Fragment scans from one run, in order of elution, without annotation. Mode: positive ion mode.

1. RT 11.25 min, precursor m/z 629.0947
- +++ (25-100%): 629.0897
- + (0-5%): 141.1651, 447.2936, 467.8123, 506.3439, 621.4186, 626.4162

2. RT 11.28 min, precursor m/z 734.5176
- +++ (25-100%): 734.5134
- + (0-5%): 175.1307, 573.4905, 595.4734, 596.4778, 731.8154, 732.1516

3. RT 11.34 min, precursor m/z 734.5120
- +++ (25-100%): 734.5147
- ++ (5-25%): 164.0077, 304.2615
- + (0-5%): 85.1015, 732.4903

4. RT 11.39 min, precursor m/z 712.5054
- +++ (25-100%): 712.5032
- ++ (5-25%): 573.4856, 574.4937
- + (0-5%): 95.0869, 304.2684, 575.5105

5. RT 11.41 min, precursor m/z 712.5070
- +++ (25-100%): 712.5047
- ++ (5-25%): 573.4893
- + (0-5%): 577.5145

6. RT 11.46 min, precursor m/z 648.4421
- +++ (25-100%): 648.4394
- + (0-5%): 331.2093, 337.1030, 380.7465, 505.3376, 554.8743, 621.4083, 632.4271

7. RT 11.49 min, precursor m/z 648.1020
- +++ (25-100%): 648.1061
- ++ (5-25%): 337.1062, 447.2923, 632.0891
- + (0-5%): 380.2408, 389.2539, 409.2647, 423.2598, 467.3136, 505.3359, 563.3823, 621.4199, 632.4227, 646.5779

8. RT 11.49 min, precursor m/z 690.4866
- +++ (25-100%): 690.4891
- ++ (5-25%): 687.7984, 688.1345, 688.4356

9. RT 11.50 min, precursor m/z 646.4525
- +++ (25-100%): 337.1067, 409.2668, 632.0834, 643.4372, 643.7701, 644.1047
- ++ (5-25%): 313.1971, 371.7396, 429.2797, 452.7909, 563.3845, 621.4195, 632.7512

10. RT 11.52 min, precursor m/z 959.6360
- +++ (25-100%): 959.6400
- + (0-5%): 87.0439, 200.1244, 229.1418, 264.1801, 417.2498, 475.2931, 533.3311, 591.3658, 649.4089, 707.4637, 737.5052, 766.4987, 823.5395, 881.5667, 939.6194, 957.1525, 957.6734

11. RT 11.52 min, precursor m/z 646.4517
- +++ (25-100%): 337.1052, 438.2854, 643.4338, 643.7742, 644.1102, 644.4364
- ++ (5-25%): 394.2431, 409.2827, 438.7890, 447.2932, 467.8094, 505.3310, 563.3757, 603.4059, 632.0856, 632.7706, 644.6077

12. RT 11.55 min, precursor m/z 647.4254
- +++ (25-100%): 647.4238
- ++ (5-25%): 157.1212, 337.1020, 389.2516, 394.2533, 423.2659, 447.2929, 563.3729, 632.7562, 643.7793, 644.1062, 644.4416

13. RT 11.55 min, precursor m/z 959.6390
- +++ (25-100%): 959.6405
- ++ (5-25%): 957.6495
- + (0-5%): 157.1206, 200.1271, 415.2264, 417.2491, 475.2832, 533.3292, 591.3741, 649.4130, 650.4241, 707.4575, 765.4953, 823.5385, 824.5432, 881.5695, 957.1109, 957.1532

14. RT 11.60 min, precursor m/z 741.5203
- +++ (25-100%): 148.9983, 741.5230
- ++ (5-25%): 164.0065, 325.2104, 489.2314, 577.5120, 597.4881, 598.4877, 599.5034, 600.5162, 601.5164, 603.5316, 613.4842, 619.4758, 697.4844, 738.4169
- + (0-5%): 604.5395, 739.4745

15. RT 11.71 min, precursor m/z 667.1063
- +++ (25-100%): 667.1065
- ++ (5-25%): 438.2889, 651.4454, 663.4503
- + (0-5%): 200.1202, 359.2097, 365.2185, 380.2502

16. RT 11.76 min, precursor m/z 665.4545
- +++ (25-100%): 651.7714, 662.7859, 663.1130, 663.4551, 663.7843
- ++ (5-25%): 136.0611, 380.2388, 389.2454, 409.2703, 438.2892, 438.7811, 452.2841, 510.5505, 525.3513, 621.4186, 651.4308

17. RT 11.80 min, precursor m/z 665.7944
- +++ (25-100%): 438.2870, 495.2600, 551.3320, 552.3267, 607.3925, 662.7842, 663.1177, 663.4499
- ++ (5-25%): 136.0616, 389.2535, 409.7642, 438.7820, 447.2943, 481.2997, 496.2737, 621.4171, 651.7745, 663.7891

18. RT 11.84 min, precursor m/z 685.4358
- +++ (25-100%): 685.4357

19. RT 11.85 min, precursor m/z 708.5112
- +++ (25-100%): 495.2674, 551.3279, 552.3342, 607.3927, 608.3962, 663.4533, 664.4583
- ++ (5-25%): 439.2032, 496.2692, 553.3403, 609.3994, 665.4643
- + (0-5%): 497.2704

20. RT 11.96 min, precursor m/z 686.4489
- +++ (25-100%): 686.4505
- ++ (5-25%): 670.7830, 671.1082
- + (0-5%): 394.2417, 423.2586, 475.2944, 539.3527, 568.3721, 591.3816, 649.4127, 671.4548

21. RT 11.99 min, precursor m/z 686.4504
- +++ (25-100%): 686.4501
- + (0-5%): 423.2593, 438.2917, 568.3661, 670.7786, 671.1061, 671.7779, 683.4251

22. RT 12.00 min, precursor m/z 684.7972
- +++ (25-100%): 389.2600, 417.2404, 559.5355, 670.7872, 671.1241, 671.4566, 671.7955, 682.1276, 682.4620, 682.7905
- ++ (5-25%): 394.7443, 683.1322

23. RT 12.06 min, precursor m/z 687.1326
- +++ (25-100%): 687.1326
- ++ (5-25%): 685.4395
- + (0-5%): 215.1430, 371.2369, 409.2594, 438.2894, 447.2946, 671.1100

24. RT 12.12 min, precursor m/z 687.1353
- +++ (25-100%): 685.4323, 687.1365
- ++ (5-25%): 679.4620
- + (0-5%): 380.2477, 409.7647, 438.2896, 438.7946, 447.2931, 554.3679, 621.4156

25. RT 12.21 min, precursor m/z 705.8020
- +++ (25-100%): 705.8019
- ++ (5-25%): 577.5105, 690.1255, 702.6051
- + (0-5%): 394.2497, 568.3611, 690.4625

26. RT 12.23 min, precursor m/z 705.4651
- +++ (25-100%): 705.4654
- ++ (5-25%): 452.2875, 510.3263, 551.3279, 576.5093, 690.1309
- + (0-5%): 539.3488, 687.1309, 690.8079

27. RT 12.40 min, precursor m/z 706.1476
- +++ (25-100%): 706.1465
- ++ (5-25%): 505.3395, 704.4980
- + (0-5%): 371.2456, 496.3245

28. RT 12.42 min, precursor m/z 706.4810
- +++ (25-100%): 706.4812
- ++ (5-25%): 438.2933, 467.3028, 703.5891, 704.4974, 704.8045

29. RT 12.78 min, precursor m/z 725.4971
- +++ (25-100%): 148.9972, 575.5065, 597.4832, 598.4913, 723.4942, 725.4968
- ++ (5-25%): 167.0074, 263.2389, 438.2912, 461.2638, 467.2549, 525.3444, 563.3833, 576.5029, 599.4911, 685.4368, 722.4847, 723.5928

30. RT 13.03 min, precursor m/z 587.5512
- +++ (25-100%): 587.5495
- + (0-5%): 585.5927

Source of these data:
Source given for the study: food metagenome
MS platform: maXis
Preparation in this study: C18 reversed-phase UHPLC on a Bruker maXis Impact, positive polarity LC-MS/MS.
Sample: method: maXis Impact C18 RP-UHPLC positive mode; setting: food; material: baby arugula
Dataset: GFOP CMI workshop test data
Keywords: CMI workshop
